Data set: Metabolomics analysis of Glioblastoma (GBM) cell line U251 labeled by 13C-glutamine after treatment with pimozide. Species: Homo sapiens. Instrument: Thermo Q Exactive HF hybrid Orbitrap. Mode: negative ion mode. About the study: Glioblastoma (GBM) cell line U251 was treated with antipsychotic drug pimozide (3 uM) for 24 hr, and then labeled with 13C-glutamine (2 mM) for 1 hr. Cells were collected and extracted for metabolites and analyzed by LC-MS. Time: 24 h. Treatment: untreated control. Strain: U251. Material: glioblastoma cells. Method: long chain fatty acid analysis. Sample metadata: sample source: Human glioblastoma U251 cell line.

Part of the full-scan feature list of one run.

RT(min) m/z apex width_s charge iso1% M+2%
9.87 363.079 7.5e4 3 - - -
9.87 589.266 7.3e4 3 - - -
9.87 377.161 6.4e4 4 - - -
9.87 405.066 1.5e5 11 - - -
9.87 323.107 6.8e4 2 - - -
9.87 533.301 3.0e5 5 - - -
9.87 366.076 3.0e5 6 - - -
9.87 216.854 2.2e5 7 - - -
9.87 267.156 1.7e5 6 - - -
9.87 555.284 1.5e5 4 - - -
9.87 367.001 6.2e4 3 - - -
9.88 575.250 7.9e4 2 - - -
9.88 760.408 7.1e4 2 - - -
9.88 479.242 3.3e5 4 1 25 -
9.88 363.124 9.0e4 4 - - -
9.88 349.012 7.1e4 152 - - -
9.88 563.035 6.4e4 1 - - -
9.88 477.358 1.1e5 2 - - -
9.88 565.009 8.9e4 1 - - -
9.88 379.216 8.9e4 3 - - -
9.88 534.304 8.5e4 3 - - -
9.88 342.302 8.0e4 2 - - -
9.88 557.273 6.4e4 3 - - -
9.89 295.158 1.6e5 7 - - -
9.89 629.355 1.3e5 3 1 23 -
9.89 238.153 6.4e4 2 - - -
9.89 371.016 6.3e4 1 - - -
9.89 549.016 6.4e4 1 - - -
9.89 283.191 1.2e5 4 - - -
9.89 628.385 1.2e5 3 - - -
9.89 662.469 6.3e4 2 - - -
9.90 614.370 1.3e5 3 1 39 -
9.90 399.007 8.0e4 36 - - -
9.90 513.033 6.4e4 1 - - -
9.90 237.150 3.7e5 4 - - -
9.90 351.182 1.0e5 6 - - -
9.90 440.998 6.4e4 5 - - -
9.91 478.294 1.2e5 2 1 19 -
9.91 381.018 7.2e4 2 - - -
9.91 621.325 6.1e4 2 - - -
9.91 606.303 9.6e4 2 - - -
9.91 212.657 6.5e4 1 - - -
9.91 515.012 6.4e4 1 - - -
9.91 634.336 7.5e4 2 - - -
9.91 582.343 6.6e4 1 - - -
9.91 535.315 1.9e5 3 1 35 -
9.91 610.246 1.2e5 3 - - -
9.91 620.320 1.5e5 3 - - -
9.91 397.188 7.0e4 2 - - -
9.91 437.222 6.2e4 4 - - -
9.91 595.029 6.2e4 1 - - -
9.92 241.181 3.1e5 4 1 17 -
9.92 571.278 1.6e5 3 - - -
9.92 334.995 7.7e4 204 - - -
9.92 711.383 8.9e4 2 1 28 -
9.92 573.173 7.8e4 4 - - -
9.92 697.369 7.7e4 2 - - -
9.92 473.005 7.5e4 2 - - -
9.92 409.261 1.3e5 3 1 14 -
9.92 746.467 8.0e4 2 - - -
9.92 531.025 6.4e4 4 - - -
9.93 334.206 2.9e5 5 - - -
9.93 529.028 6.8e4 2 - - -
9.94 313.079 3.6e5 4 - - -
9.94 431.096 1.8e5 7 1 28 -
9.94 541.332 1.4e5 3 - - -
9.94 335.209 6.4e4 4 - - -
9.94 315.076 6.6e4 2 - - -
9.95 314.080 9.6e4 4 - - -
9.95 435.006 7.7e4 5 - - -
9.95 401.123 6.9e4 5 - - -
9.95 565.051 6.6e4 7 - - -
9.95 239.165 6.7e4 6 - - -
9.95 372.988 6.5e4 71 - - -
9.96 579.023 6.9e4 30 - - -
9.96 350.126 2.0e5 12 - - -
9.96 329.233 8.6e4 6 - - -
9.96 443.320 6.3e4 3 - - -
9.97 429.081 3.6e5 6 1 31 -
9.97 300.217 9.6e4 3 - - -
9.99 476.279 1.1e5 3 1 27 -
9.99 501.039 6.7e4 34 - - -
9.99 381.229 1.2e5 4 - - -
9.99 559.255 1.1e5 3 1 35 -
9.99 573.271 1.1e5 3 1 33 -
9.99 456.245 6.1e4 3 - - -
9.99 717.422 8.0e4 3 1 35 -
10.00 455.241 2.6e5 4 - - -
10.00 609.138 1.5e5 4 - - -
10.00 279.162 1.3e5 4 - - -
10.00 359.169 6.8e4 6 - - -
10.01 610.143 6.5e4 4 - - -
10.01 477.359 7.7e4 2 - - -
10.01 449.136 6.9e4 4 - - -
10.02 282.208 9.4e4 3 - - -
10.02 498.065 6.3e4 3 - - -
10.02 328.250 6.2e4 3 - - -
10.02 408.258 3.6e5 3 1 27 -
10.02 555.310 2.0e5 3 1 34 -
10.03 197.119 1.5e5 4 - - -
10.04 538.355 7.3e4 2 1 34 -
10.04 431.329 1.4e5 3 - - -
10.04 524.337 1.1e5 3 - - -
10.05 564.332 2.4e5 6 1 32 -
10.05 578.348 1.7e5 6 1 36 -
10.05 355.195 1.3e5 4 - - -
10.06 374.140 1.1e5 4 - - -
10.06 490.331 9.0e4 6 1 31 -
10.06 593.274 1.6e5 3 - - -
10.06 450.263 8.1e4 3 - - -
10.06 476.315 1.4e5 3 1 29 -
10.07 297.207 6.7e4 5 - - -
10.08 509.297 3.3e5 3 1 28 -
10.08 523.313 3.0e5 3 1 26 -
10.08 253.181 3.0e5 4 - - -
10.08 390.323 1.1e5 3 1 24 -
10.08 404.339 7.4e4 3 - - -
10.08 269.176 8.3e4 3 - - -
10.08 339.254 6.3e4 5 - - -
10.09 283.192 1.7e5 6 - - -
10.09 346.260 2.1e5 3 1 21 -
10.09 332.245 1.8e5 3 1 21 -
10.10 542.346 6.3e4 3 - - -
10.10 273.092 4.4e5 4 1 22 -
10.10 422.268 2.2e5 3 1 25 -
10.11 553.370 1.8e5 1 1 35 -
10.11 571.279 6.7e4 4 - - -
10.12 553.363 2.0e5 1 1 30 -
10.12 567.380 1.6e5 3 1 38 -
10.12 615.053 7.2e4 14 - - -
10.12 428.874 2.4e5 4 - - -
10.12 430.871 2.1e5 3 - - -
10.12 476.877 1.7e5 4 - - -
10.12 426.877 1.3e5 4 - - -
10.12 472.883 1.1e5 4 - - -
10.12 432.868 8.3e4 4 - - -
10.12 270.216 6.8e4 5 - - -
10.12 490.893 6.5e4 4 - - -
10.12 474.880 2.0e5 4 - - -
10.12 318.905 6.5e4 4 - - -
10.13 229.181 2.0e5 4 - - -
10.13 488.895 8.4e4 4 - - -
10.13 478.874 7.5e4 4 - - -
10.13 269.212 4.2e5 5 - - -
10.13 339.218 2.1e5 5 1 23 -
10.13 553.329 8.5e4 2 - - -
10.13 271.193 8.2e4 6 - - -
10.13 337.203 9.7e4 5 1 23 -
10.15 524.336 3.9e5 3 1 29 7
10.15 568.267 1.8e5 3 - - -
10.16 489.301 1.6e5 3 1 19 -
10.16 582.285 1.4e5 3 1 33 -
10.16 600.204 1.2e5 3 1 34 -
10.16 357.192 7.3e4 4 - - -
10.17 622.376 8.6e4 3 1 36 -
10.17 496.412 1.1e5 3 - - -
10.17 447.300 2.8e5 3 1 23 -
10.17 357.151 7.5e4 4 1 29 -
10.17 505.296 6.7e4 3 - - -
10.17 347.132 6.6e4 4 - - -
10.18 257.213 1.7e5 4 1 16 -
10.18 383.328 4.3e5 3 1 26 -
10.18 247.171 1.9e5 33 1 21 -
10.18 354.265 1.2e5 23 1 21 -
10.18 283.155 8.1e4 5 - - -
10.19 340.250 1.2e5 24 - - -
10.19 390.171 1.2e5 4 - - -
10.19 625.135 1.0e5 4 1 43 -
10.19 566.347 1.2e5 3 1 32 -
10.20 615.055 6.2e4 5 - - -
10.20 388.156 8.0e4 3 - - -
10.20 299.223 6.3e4 6 - - -
10.20 597.305 3.5e5 4 1 28 7
10.20 467.244 1.1e5 4 1 28 -
10.21 407.302 9.5e4 3 1 26 -
10.21 606.282 7.1e4 3 - - -
10.21 453.228 1.4e5 4 1 32 -
10.21 592.268 8.2e4 3 - - -
10.22 508.341 7.4e4 4 - - -
10.22 670.335 6.3e4 3 1 46 -
10.23 524.334 1.9e5 3 1 32 -
10.23 376.271 8.6e4 3 - - -
10.24 595.289 1.5e5 4 - - -
10.24 522.320 9.7e4 3 - - -
10.25 483.152 2.4e5 16 1 29 -
10.25 295.155 1.5e5 5 - - -
10.25 323.169 2.4e5 12 1 22 13
10.25 626.348 1.7e5 3 1 39 -
10.26 612.333 2.4e5 3 1 34 -
10.26 241.574 1.1e5 17 - - -
10.26 519.312 9.7e4 3 1 27 -
10.27 257.176 9.3e4 6 - - -
10.27 512.335 8.8e4 3 1 33 -
10.27 246.150 9.6e4 3 - - -
10.28 345.187 1.4e5 4 1 27 -
10.28 397.078 1.4e5 5 1 32 -
10.28 229.181 6.8e4 5 - - -
10.28 241.072 4.2e5 29 - - -
10.28 473.001 7.0e4 24 - - -
10.28 379.157 2.5e5 9 - - -
10.28 183.176 6.4e4 4 - - -
10.29 325.239 3.0e5 4 1 23 -
10.29 365.141 2.8e5 6 1 25 -
10.29 300.151 9.2e4 5 - - -
10.30 536.357 7.9e4 2 - - -
10.31 299.202 8.6e4 3 - - -
10.31 314.083 8.5e4 4 - - -
10.31 253.144 8.5e4 5 - - -
10.32 314.234 7.8e4 3 - - -
10.32 646.333 8.0e4 5 - - -
10.32 481.257 3.8e5 3 1 26 12
10.33 437.223 8.8e4 6 - - -
10.33 197.155 3.9e5 4 1 15 -
10.33 404.151 1.0e5 4 - - -
10.33 533.329 6.2e4 3 - - -
10.33 534.321 6.1e4 2 - - -
10.34 422.268 1.4e5 4 - - -
10.34 393.172 7.0e4 11 - - -
10.34 697.405 1.8e5 3 1 37 -
10.34 683.389 1.7e5 3 1 42 -
10.35 450.264 8.5e4 2 1 38 -
10.35 496.340 7.8e4 3 1 37 -
10.36 364.263 7.9e4 2 - - -
10.36 510.321 1.8e5 4 1 29 -
10.36 348.222 2.1e5 6 - - -
10.36 199.171 9.9e4 4 - - -
10.36 367.176 6.7e4 4 - - -
10.36 524.335 1.4e5 3 1 37 -
10.37 283.228 1.3e5 11 - - -
10.38 324.190 1.4e5 11 - - -
10.38 535.313 6.8e4 2 - - -
10.38 566.340 1.1e5 6 - - -
10.38 555.004 6.8e4 23 - - -
10.38 623.340 7.4e4 3 - - -
10.39 537.329 2.4e5 3 1 26 -
10.39 612.261 1.6e5 3 1 39 -
10.39 608.318 1.3e5 3 - - -
10.39 499.017 6.1e4 2 - - -
10.39 457.365 3.8e5 3 - - -
10.39 792.489 1.1e5 3 - - -
10.39 480.309 1.1e5 3 1 33 -
10.39 636.350 1.0e5 3 1 32 -
10.39 476.315 8.1e4 3 - - -
10.39 530.302 7.9e4 3 - - -
10.39 443.349 4.3e5 3 1 29 -
10.39 622.335 2.2e5 3 - - -
10.39 571.290 1.5e5 3 1 31 -
10.39 677.042 6.5e4 5 - - -
10.39 601.031 1.2e5 104 - - -
10.39 543.340 7.5e4 3 1 30 -
10.39 643.035 6.9e4 25 - - -
10.40 600.204 3.6e5 3 1 41 -
10.40 503.287 1.8e5 3 - - -
10.40 798.442 1.1e5 3 - - -
10.40 582.282 4.1e5 3 1 48 -
10.40 458.369 1.1e5 3 - - -
10.40 490.331 6.3e4 2 - - -
10.40 533.042 6.1e4 10 - - -
10.40 650.270 6.5e4 3 - - -
10.41 473.002 8.0e4 19 - - -
10.41 645.034 6.1e4 19 - - -
10.41 615.053 7.0e4 21 - - -
10.42 313.239 1.5e5 6 - - -
10.42 353.198 1.2e5 19 1 19 -
10.42 583.044 9.6e4 62 - - -
10.42 629.016 7.1e4 41 - - -
10.42 565.007 6.4e4 7 - - -
10.42 477.879 6.1e4 1 - - -
10.42 464.279 2.3e5 3 1 30 -
10.42 597.009 6.7e4 29 - - -
10.42 624.205 2.6e5 2 1 40 14
10.42 581.021 7.7e4 18 - - -
10.42 555.005 7.3e4 17 - - -
10.42 598.373 6.8e4 2 - - -
10.42 647.057 6.5e4 26 - - -
10.42 599.015 6.2e4 17 - - -
10.42 592.266 3.5e5 2 1 36 -
10.42 561.035 6.2e4 14 - - -
10.43 606.282 3.1e5 2 1 32 -
10.43 321.211 2.5e5 4 - - -
10.43 633.040 1.1e5 56 - - -
10.43 584.358 9.3e4 5 - - -
10.43 565.049 6.7e4 18 - - -
10.43 257.212 7.8e4 4 - - -
10.43 613.030 6.5e4 6 - - -
10.44 281.176 1.1e5 4 - - -
10.44 481.257 1.8e5 3 1 29 -
10.44 619.019 1.2e5 69 - - -
10.45 632.360 7.0e4 2 - - -
10.45 660.262 1.9e5 3 - - -
10.45 528.310 9.2e4 2 - - -
10.45 578.301 8.8e4 2 - - -
10.45 665.046 8.4e4 64 - - -
10.45 519.746 6.2e4 3 - - -
10.45 670.335 2.6e5 3 1 37 -
10.45 684.349 1.0e5 3 1 34 -
10.46 246.150 2.3e5 3 1 17 -
10.46 585.331 2.2e5 3 1 34 -
10.46 656.318 1.6e5 3 1 34 -
10.46 661.263 8.2e4 3 - - -
10.46 311.222 9.9e4 4 - - -
10.48 518.323 1.2e5 3 1 31 -
10.48 788.548 6.7e4 36 - - -
10.48 694.335 6.2e4 3 - - -
10.49 379.156 1.4e5 5 - - -
10.50 596.404 1.9e5 3 1 33 -
10.50 449.153 8.7e4 3 - - -
10.50 339.184 1.1e5 5 - - -
10.51 393.172 8.0e4 5 - - -
10.51 476.279 1.6e5 4 1 28 -
10.52 337.239 1.3e5 4 1 21 -
10.52 643.290 1.1e5 3 - - -
10.52 197.155 1.3e5 4 - - -
10.52 404.212 1.2e5 5 - - -
10.52 291.197 6.3e4 4 - - -
10.53 437.313 1.3e5 3 1 29 -
10.53 423.298 1.3e5 3 - - -
10.53 299.223 3.5e5 3 1 20 -
10.54 241.181 3.9e5 4 - - -
10.54 311.223 1.1e5 6 - - -
10.55 604.363 1.2e5 3 1 36 -
10.55 489.301 2.8e5 3 1 28 -
10.55 248.165 1.5e5 4 - - -
10.55 468.334 2.8e5 3 1 28 -
10.55 590.347 1.9e5 3 1 37 -
10.55 482.349 1.6e5 3 - - -
10.55 314.216 1.3e5 12 1 28 -
10.55 514.294 1.2e5 2 1 31 -
10.55 699.381 8.7e4 3 - - -
10.55 395.212 6.8e4 4 - - -
10.55 279.233 2.4e5 3 1 20 -
10.55 698.376 1.1e5 3 - - -
10.55 713.398 9.3e4 3 - - -
10.56 730.315 1.7e5 3 - - -
10.56 712.393 1.1e5 3 - - -
10.56 481.365 6.5e4 3 - - -
10.56 693.384 8.7e4 2 1 35 -
10.56 666.360 9.5e4 3 1 38 -
10.56 731.318 7.8e4 3 - - -
10.56 635.406 1.1e5 3 1 41 41
10.56 384.276 7.3e4 3 - - -
10.57 607.289 8.7e4 3 - - -
10.57 600.389 1.7e5 3 1 34 -
10.57 370.260 1.2e5 3 - - -
10.57 614.405 1.1e5 3 1 35 -
10.57 579.350 1.1e5 4 1 35 -
10.57 538.293 9.9e4 2 1 36 -
10.57 686.395 7.5e4 2 - - -
10.57 211.171 6.9e4 4 - - -
10.58 685.405 7.3e4 3 - - -
10.58 449.135 7.7e4 6 - - -
10.58 671.390 7.1e4 2 - - -
10.59 288.941 1.0e5 3 - - -
10.59 267.197 2.0e5 4 1 20 -
10.59 286.944 1.1e5 3 - - -
10.59 421.281 2.3e5 3 1 23 -
10.59 339.217 6.1e4 3 - - -
10.60 435.297 2.0e5 3 1 25 -
10.60 506.370 7.9e4 3 1 41 -
10.60 636.391 3.6e5 2 1 37 11
10.60 322.178 1.4e5 4 - - -
10.61 374.140 4.0e5 4 1 25 -
10.61 614.349 2.5e5 3 1 34 -
10.61 628.364 1.8e5 3 - - -
10.61 550.351 6.1e4 3 - - -
10.62 323.169 2.1e5 11 - - -
10.62 519.150 1.6e5 12 - - -
10.62 285.244 1.5e5 4 1 21 -
10.62 275.167 3.9e5 7 1 19 -
10.63 520.267 3.4e5 3 - - -
10.63 263.165 7.8e4 4 - - -
10.64 534.282 1.7e5 3 - - -
10.64 552.204 1.6e5 2 1 37 -
10.64 521.270 9.7e4 3 - - -
10.64 764.458 7.4e4 2 1 39 -
10.64 502.294 1.9e5 3 - - -
10.64 313.164 1.8e5 6 1 22 -
10.64 612.389 9.6e4 3 1 36 -
10.64 505.259 9.5e4 4 - - -
10.64 648.392 8.1e4 2 - - -
10.64 598.375 1.2e5 3 1 40 -
10.64 323.221 7.4e4 3 - - -
10.64 476.279 6.6e4 4 - - -
10.65 411.094 6.1e4 4 - - -
10.65 549.328 3.4e5 3 1 27 -
10.66 535.314 3.7e5 3 1 30 -
10.66 409.344 1.0e5 3 - - -
10.66 345.186 9.7e4 3 - - -
10.66 553.365 3.3e5 2 - - -
10.66 567.382 2.4e5 2 1 32 -
10.67 197.155 3.2e5 3 - - -
10.67 596.293 2.0e5 8 1 27 -
10.67 552.333 1.8e5 3 - - -
10.67 566.347 1.4e5 3 - - -
10.67 270.208 7.7e4 2 - - -
10.68 615.050 7.7e4 9 - - -
10.68 690.324 7.5e4 2 - - -
10.68 614.265 6.3e4 4 - - -
10.69 383.281 7.3e4 4 - - -
10.69 496.747 9.3e4 2 - - -
